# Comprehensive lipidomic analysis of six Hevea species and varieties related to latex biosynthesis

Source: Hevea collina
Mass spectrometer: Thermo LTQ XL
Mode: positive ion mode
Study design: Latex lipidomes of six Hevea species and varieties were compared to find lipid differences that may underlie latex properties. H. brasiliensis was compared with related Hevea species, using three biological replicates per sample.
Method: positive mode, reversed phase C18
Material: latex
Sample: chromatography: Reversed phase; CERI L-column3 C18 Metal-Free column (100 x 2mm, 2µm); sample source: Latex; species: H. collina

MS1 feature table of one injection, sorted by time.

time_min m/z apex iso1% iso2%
9.84 440.4 1.4e4 27 -
9.84 340.3 1.0e4 - -
9.92 1038.5 9.4e3 - -
10.05 1011.5 1.6e4 - -
10.10 1010.5 2.5e4 - -
10.34 531.3 3.6e4 38 -
10.34 263.1 2.1e4 - -
10.34 397.2 1.1e4 - -
10.62 381.3 1.0e4 - -
10.62 481.3 7.9e3 - -
10.78 1258.6 4.5e4 75 -
10.89 355.1 1.0e4 - -
11.10 355.1 8.9e3 - -
11.31 223.1 9.0e3 - -
11.32 1506.7 7.5e3 107 -
11.33 282.3 1.1e4 - -
11.41 223.1 8.2e3 - -
11.44 355.1 1.2e4 27 -
11.51 381.3 1.8e4 21 -
11.58 723.6 8.9e3 40 -
11.82 468.4 1.2e4 30 -
11.82 368.4 8.1e3 30 -
12.49 355.1 9.8e3 - -
12.60 284.3 1.0e4 21 -
12.63 371.1 9.7e3 - -
12.96 540.4 2.3e4 29 -
12.96 340.3 1.3e4 - -
13.09 737.6 1.1e4 53 -
13.17 697.2 1.1e4 - -
13.26 699.4 7.7e3 - -
13.33 371.1 7.7e3 - -
13.35 716.2 7.7e3 - -
13.49 209.1 7.9e3 - -
13.50 413.3 1.2e4 31 -
13.65 231.2 8.3e3 - -
13.67 715.2 1.5e4 - -
13.71 371.1 9.2e3 - -
13.74 429.1 7.5e3 - -
13.75 739.5 8.2e3 52 -
13.77 978.7 7.7e3 - -
